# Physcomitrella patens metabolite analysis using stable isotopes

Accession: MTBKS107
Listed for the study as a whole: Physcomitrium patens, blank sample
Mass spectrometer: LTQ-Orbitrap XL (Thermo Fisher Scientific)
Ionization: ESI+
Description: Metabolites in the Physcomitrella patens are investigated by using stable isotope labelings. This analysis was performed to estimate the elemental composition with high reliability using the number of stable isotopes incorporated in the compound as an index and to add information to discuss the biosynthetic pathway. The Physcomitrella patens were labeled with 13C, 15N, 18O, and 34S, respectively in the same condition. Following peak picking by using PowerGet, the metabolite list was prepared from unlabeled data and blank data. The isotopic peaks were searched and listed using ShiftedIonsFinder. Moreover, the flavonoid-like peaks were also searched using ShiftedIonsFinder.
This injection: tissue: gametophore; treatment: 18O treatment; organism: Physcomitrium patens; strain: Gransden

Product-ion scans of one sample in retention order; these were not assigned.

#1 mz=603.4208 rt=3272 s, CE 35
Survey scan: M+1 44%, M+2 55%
LARGE (30-100%) at m/z 511.357.
MEDIUM (10-30%) at m/z 223.184	510.424	583.383	584.399	585.420.
SMALL (0-10%) at m/z 221.279	225.277	235.130	289.262	359.270	361.380	366.365	367.348	379.340	393.325	419.340	445.337	497.415	509.477	565.401	582.402.

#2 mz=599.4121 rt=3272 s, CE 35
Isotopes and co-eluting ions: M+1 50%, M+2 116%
LARGE (30-100%) at m/z 507.407	581.337.
MEDIUM (10-30%) at m/z 221.172.
SMALL (0-10%) at m/z 233.220	281.215	299.279	359.290	364.323	377.248	391.390	415.297	441.353	493.274	563.407.

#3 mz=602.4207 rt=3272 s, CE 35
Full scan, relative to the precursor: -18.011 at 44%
LARGE (30-100%) at m/z 509.425	510.378	583.463	584.403.
MEDIUM (10-30%) at m/z 221.217	223.267	443.345	508.805	581.399	582.407.
SMALL (0-10%) at m/z 207.253	209.183	299.186	377.342	379.315	391.391	417.431	495.363	546.516	563.397	564.431	565.490.

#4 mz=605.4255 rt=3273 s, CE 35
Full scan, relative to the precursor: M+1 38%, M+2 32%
LARGE (30-100%) at m/z 512.378	513.387	585.452.
MEDIUM (10-30%) at m/z 511.555	584.395	586.436	587.401.
SMALL (0-10%) at m/z 223.194	225.241	283.284	289.323	367.407	368.364	379.357	393.352	394.380	421.301	447.489	499.441	524.380	565.472	567.422.

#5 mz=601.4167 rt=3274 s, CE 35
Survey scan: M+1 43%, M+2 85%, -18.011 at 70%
LARGE (30-100%) at m/z 507.349	508.380	509.387	581.420	583.453.
MEDIUM (10-30%) at m/z 221.179	223.265	391.414	510.464	582.465	584.429.
SMALL (0-10%) at m/z 209.256	299.292	364.317	365.277	377.266	417.151	443.376	495.412	520.344	563.472	564.329.

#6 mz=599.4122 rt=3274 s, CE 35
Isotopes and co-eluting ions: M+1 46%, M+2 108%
LARGE (30-100%) at m/z 507.388	581.422.
MEDIUM (10-30%) at m/z 221.176.
SMALL (0-10%) at m/z 233.260	281.261	364.242	377.250	391.372	441.447	563.393.

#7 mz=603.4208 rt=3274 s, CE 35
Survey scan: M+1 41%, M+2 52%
LARGE (30-100%) at m/z 510.522	511.390.
MEDIUM (10-30%) at m/z 223.219	583.443	584.426	585.440.
SMALL (0-10%) at m/z 209.175	221.183	235.223	281.189	301.265	366.251	367.268	379.366	393.415	419.394	444.478	445.459	497.472	509.563	565.423	582.456.

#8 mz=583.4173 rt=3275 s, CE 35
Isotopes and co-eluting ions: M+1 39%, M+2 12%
LARGE (30-100%) at m/z 491.365.
MEDIUM (10-30%) at m/z 221.157	425.446	565.426.
SMALL (0-10%) at m/z 364.223	375.332	377.215	385.342	399.418	477.330.

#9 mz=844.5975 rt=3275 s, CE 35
LARGE (30-100%) at m/z 324.278	328.782	365.240	401.414	407.237	499.362	547.536	667.576	686.543	708.663	787.939	797.759	810.714	829.258.
MEDIUM (10-30%) at m/z 559.200	575.471	661.702	665.474	742.440	756.218	811.579	827.935.

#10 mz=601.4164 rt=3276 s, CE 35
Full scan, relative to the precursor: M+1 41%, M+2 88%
LARGE (30-100%) at m/z 221.218	507.432	508.518	509.374	581.439	582.442	583.413.
MEDIUM (10-30%) at m/z 377.364	443.458	510.455	563.366	584.414.
SMALL (0-10%) at m/z 207.148	237.124	299.270	364.291	365.411	379.332	391.263	441.285	495.480	520.347.

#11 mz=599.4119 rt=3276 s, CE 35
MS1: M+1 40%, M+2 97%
LARGE (30-100%) at m/z 507.351	581.401.
MEDIUM (10-30%) at m/z 221.200.
SMALL (0-10%) at m/z 207.261	281.245	299.314	364.265	377.268	391.394	415.363	441.366	493.384	563.409.

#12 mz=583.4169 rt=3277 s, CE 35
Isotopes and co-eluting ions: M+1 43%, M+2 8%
LARGE (30-100%) at m/z 491.380.
MEDIUM (10-30%) at m/z 221.161	425.376	565.359.
SMALL (0-10%) at m/z 364.319	377.314	385.324	399.374	477.438	547.424.

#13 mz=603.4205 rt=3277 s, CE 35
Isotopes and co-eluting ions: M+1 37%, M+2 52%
LARGE (30-100%) at m/z 511.490.
MEDIUM (10-30%) at m/z 223.280	510.429	583.438	584.493	585.465.
SMALL (0-10%) at m/z 183.197	209.257	301.259	303.268	366.409	379.307	381.443	391.329	393.404	419.360	445.317	491.375	497.454	509.406	565.488	582.658.

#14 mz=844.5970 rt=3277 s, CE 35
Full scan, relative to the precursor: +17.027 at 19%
LARGE (30-100%) at m/z 470.387	527.276	528.462	786.412	810.469	827.885.
MEDIUM (10-30%) at m/z 390.030	401.435	453.220	502.278	533.097	537.646	637.557	638.683	648.480	657.687	665.304	688.912	781.832	795.838	827.127	829.113.

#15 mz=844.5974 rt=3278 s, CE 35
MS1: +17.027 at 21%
LARGE (30-100%) at m/z 361.272	362.335	665.519	666.535	667.581.
MEDIUM (10-30%) at m/z 363.355	648.484	810.423.
SMALL (0-10%) at m/z 269.334	287.337	359.377	364.284	524.236	555.517	573.478	574.438	647.495	649.475	664.884	811.500	828.258	829.348.

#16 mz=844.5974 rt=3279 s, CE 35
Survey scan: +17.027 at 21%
LARGE (30-100%) at m/z 314.220	361.280	362.404	528.558	573.459	603.673	787.440	827.631.
MEDIUM (10-30%) at m/z 321.358	374.284	397.422	401.481	424.216	447.324	450.151	514.651	523.232	558.510	659.084	664.704	666.217	810.134.

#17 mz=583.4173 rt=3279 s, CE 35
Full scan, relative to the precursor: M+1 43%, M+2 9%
LARGE (30-100%) at m/z 491.342.
MEDIUM (10-30%) at m/z 221.132	425.391	565.432.
SMALL (0-10%) at m/z 377.391	385.312	399.363	477.498.

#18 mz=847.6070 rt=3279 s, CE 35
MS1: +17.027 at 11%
LARGE (30-100%) at m/z 361.428	668.590	812.057	829.679	831.476.
MEDIUM (10-30%) at m/z 287.318	363.745	382.331	450.369	535.514	545.477	562.462	575.436	592.423	593.370	659.299	665.473	666.408	667.493	681.680	745.701	750.001.

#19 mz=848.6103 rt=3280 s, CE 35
LARGE (30-100%) at m/z 545.395.
SMALL (0-10%) at m/z 668.587	813.295	832.109.

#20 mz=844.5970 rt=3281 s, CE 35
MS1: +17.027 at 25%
LARGE (30-100%) at m/z 361.320	362.285	665.391	666.496	667.495.
MEDIUM (10-30%) at m/z 363.327	647.417	648.549	810.310	811.322.
SMALL (0-10%) at m/z 271.290	287.328	359.397	364.367	524.350	555.481	573.508	574.524	649.524	809.154	828.283	829.328.

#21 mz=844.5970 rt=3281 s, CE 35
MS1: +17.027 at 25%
LARGE (30-100%) at m/z 361.319	665.506	666.372	764.081	785.831	810.415	826.632	827.524.
MEDIUM (10-30%) at m/z 259.274	327.686	333.276	467.335	483.002	501.394	578.072	591.153	641.571	647.748	664.734	709.285	721.609	830.490.

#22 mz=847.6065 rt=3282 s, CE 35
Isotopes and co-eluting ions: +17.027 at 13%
LARGE (30-100%) at m/z 362.430	668.734	829.510	831.204.
MEDIUM (10-30%) at m/z 314.891	360.370	361.251	363.316	366.296	471.393	553.470	573.400	575.666	593.378	667.644	754.655	770.334	783.581	788.634	789.597	811.635	828.315.

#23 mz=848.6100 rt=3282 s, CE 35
LARGE (30-100%) at m/z 545.353.
SMALL (0-10%) at m/z 668.691	669.478	832.528.

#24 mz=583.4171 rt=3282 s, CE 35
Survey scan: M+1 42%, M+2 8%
LARGE (30-100%) at m/z 491.387.
MEDIUM (10-30%) at m/z 221.117	425.354	565.448.
SMALL (0-10%) at m/z 364.293	377.343	385.431	399.241	477.525	547.356	564.683.

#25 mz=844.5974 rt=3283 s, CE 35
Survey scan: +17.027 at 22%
LARGE (30-100%) at m/z 361.367	362.285	665.466	666.468	667.496.
MEDIUM (10-30%) at m/z 363.279	647.549	648.547	664.720	810.309	811.240.
SMALL (0-10%) at m/z 287.257	359.311	360.662	364.443	524.337	573.488	574.414	649.596	809.333	828.205	829.180.

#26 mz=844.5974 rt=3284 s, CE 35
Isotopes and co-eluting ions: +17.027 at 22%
LARGE (30-100%) at m/z 241.206	319.281	331.144	361.023	365.357	421.318	528.506	541.417	564.459	581.379	586.397	617.506	638.605	673.372	676.966	697.358	721.394	732.680	815.012	827.498	828.385.
MEDIUM (10-30%) at m/z 672.563.

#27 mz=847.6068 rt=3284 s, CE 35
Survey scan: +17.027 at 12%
LARGE (30-100%) at m/z 524.563	668.660	783.756	829.667	831.546.
MEDIUM (10-30%) at m/z 327.298	339.970	436.174	523.319	569.454	581.800	592.205	593.314	616.050	666.766	667.419	677.328	705.168	794.257	812.263	814.805	830.634.

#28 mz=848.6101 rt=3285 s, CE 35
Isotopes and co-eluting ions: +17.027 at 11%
LARGE (30-100%) at m/z 545.373.
SMALL (0-10%) at m/z 669.492	831.627.

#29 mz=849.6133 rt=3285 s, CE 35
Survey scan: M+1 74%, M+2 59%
LARGE (30-100%) at m/z 545.321	546.456.

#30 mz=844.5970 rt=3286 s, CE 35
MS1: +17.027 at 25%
LARGE (30-100%) at m/z 361.292	665.491	666.474.
MEDIUM (10-30%) at m/z 362.310	363.340	647.452	664.878	809.418.
SMALL (0-10%) at m/z 269.285	287.319	523.189	524.309	555.579	573.530	574.538	648.512	810.289	827.079.
